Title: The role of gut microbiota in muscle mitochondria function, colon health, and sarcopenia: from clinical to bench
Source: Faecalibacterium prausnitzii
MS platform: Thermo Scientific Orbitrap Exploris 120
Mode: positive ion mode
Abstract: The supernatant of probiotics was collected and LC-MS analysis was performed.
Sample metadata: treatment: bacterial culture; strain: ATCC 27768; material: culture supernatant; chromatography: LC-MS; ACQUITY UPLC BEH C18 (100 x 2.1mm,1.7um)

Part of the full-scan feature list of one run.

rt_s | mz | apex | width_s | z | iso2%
234 | 182.1 | 6.5e5 | 3 | - | -
234 | 467.2 | 5.8e5 | 5 | - | -
234 | 288.2 | 5.4e5 | 11 | - | -
234 | 1063.5 | 4.2e5 | 4 | - | -
234 | 205.1 | 3.3e5 | 5 | - | -
234 | 337.2 | 2.8e5 | 6 | - | -
235 | 417.2 | 2.9e6 | 10 | - | -
235 | 333.2 | 2.4e6 | 3 | - | -
235 | 343.2 | 2.4e6 | 3 | - | -
235 | 647.0 | 2.1e6 | 4 | - | -
235 | 263.7 | 9.6e5 | 4 | - | -
235 | 284.2 | 8.7e5 | 4 | - | -
235 | 675.1 | 7.1e5 | 3 | 1 | -
235 | 689.4 | 5.9e5 | 3 | - | -
235 | 291.1 | 5.5e5 | 8 | - | -
235 | 1100.5 | 4.5e5 | 7 | - | -
235 | 996.0 | 4.4e5 | 5 | - | -
235 | 350.2 | 3.9e5 | 3 | - | -
235 | 237.1 | 3.9e5 | 5 | - | -
235 | 805.4 | 3.6e5 | 9 | - | -
235 | 1063.0 | 3.4e5 | 5 | - | -
236 | 523.2 | 2.4e6 | 5 | - | -
236 | 661.4 | 2.1e6 | 4 | 1 | -
236 | 626.4 | 2.0e6 | 7 | 1 | -
236 | 484.2 | 1.9e6 | 4 | - | -
236 | 661.9 | 1.9e6 | 4 | - | -
236 | 648.3 | 1.7e6 | 3 | - | -
236 | 518.2 | 1.6e6 | 3 | - | -
236 | 625.8 | 1.6e6 | 5 | - | -
236 | 259.6 | 1.5e6 | 3 | - | -
236 | 612.1 | 1.4e6 | 3 | - | -
236 | 666.8 | 7.0e5 | 3 | - | -
236 | 443.2 | 6.3e5 | 3 | - | -
236 | 575.3 | 5.3e5 | 5 | - | -
236 | 410.2 | 5.0e5 | 6 | - | -
236 | 683.8 | 5.0e5 | 5 | - | -
236 | 976.0 | 4.8e5 | 5 | - | -
236 | 514.3 | 4.7e5 | 5 | - | -
236 | 667.3 | 4.4e5 | 5 | - | -
236 | 981.0 | 4.4e5 | 6 | - | -
236 | 674.3 | 4.1e5 | 8 | - | -
236 | 725.7 | 4.0e5 | 3 | - | -
236 | 721.3 | 3.9e5 | 3 | - | -
236 | 311.1 | 3.9e5 | 4 | - | -
236 | 731.3 | 3.8e5 | 8 | - | -
236 | 442.3 | 3.5e5 | 3 | - | -
236 | 995.5 | 2.9e5 | 3 | - | -
236 | 437.2 | 2.6e5 | 11 | - | -
236 | 459.2 | 2.4e5 | 5 | - | -
236 | 408.2 | 2.7e6 | 5 | - | -
236 | 742.4 | 2.0e6 | 3 | 1 | 16
236 | 729.3 | 1.5e6 | 3 | - | -
236 | 890.4 | 1.3e6 | 3 | 1 | -
236 | 559.3 | 1.1e6 | 4 | - | -
236 | 493.2 | 7.9e5 | 3 | - | -
236 | 1004.5 | 7.0e5 | 5 | 1 | -
236 | 723.3 | 6.0e5 | 5 | - | -
236 | 800.4 | 5.9e5 | 3 | - | -
236 | 980.5 | 5.2e5 | 5 | - | -
236 | 730.9 | 2.9e5 | 5 | - | -
236 | 915.5 | 2.8e5 | 7 | - | -
236 | 915.0 | 2.7e5 | 6 | - | -
237 | 671.4 | 1.5e6 | 3 | 1 | -
237 | 162.1 | 1.2e6 | 3 | - | -
237 | 180.1 | 9.5e5 | 5 | - | -
237 | 762.4 | 9.2e5 | 4 | - | -
237 | 618.3 | 8.1e5 | 5 | - | -
237 | 573.3 | 7.7e5 | 4 | - | -
237 | 178.1 | 7.6e5 | 4 | - | -
237 | 1005.0 | 7.1e5 | 4 | 1 | -
237 | 656.3 | 7.0e5 | 8 | - | -
237 | 734.3 | 4.6e5 | 9 | - | -
237 | 755.9 | 4.2e5 | 5 | - | -
237 | 605.2 | 4.1e5 | 3 | - | -
237 | 751.3 | 4.1e5 | 6 | - | -
237 | 756.4 | 3.8e5 | 5 | - | -
237 | 832.3 | 3.5e5 | 3 | - | -
237 | 745.4 | 3.2e5 | 6 | - | -
237 | 796.4 | 3.2e5 | 5 | 1 | -
237 | 455.7 | 2.8e5 | 4 | - | -
237 | 225.1 | 2.3e5 | 13 | - | -
237 | 654.8 | 2.2e5 | 4 | - | -
238 | 515.3 | 1.9e6 | 3 | - | -
238 | 517.3 | 1.8e6 | 4 | - | -
238 | 476.2 | 1.7e6 | 3 | - | -
238 | 241.1 | 1.3e6 | 3 | - | -
238 | 243.1 | 1.2e6 | 6 | - | -
238 | 697.4 | 1.1e6 | 3 | - | -
238 | 697.9 | 9.3e5 | 3 | - | -
238 | 652.1 | 9.3e5 | 4 | - | -
238 | 314.2 | 7.2e5 | 9 | - | -
238 | 802.4 | 6.7e5 | 4 | 1 | -
238 | 519.3 | 6.4e5 | 7 | - | -
238 | 632.3 | 6.4e5 | 4 | - | -
238 | 232.1 | 6.0e5 | 4 | - | -
238 | 910.4 | 5.9e5 | 6 | 1 | -
238 | 429.2 | 4.2e5 | 5 | - | -
238 | 664.3 | 3.1e5 | 10 | - | -
238 | 504.8 | 3.0e5 | 3 | - | -
238 | 853.4 | 2.6e5 | 4 | - | -
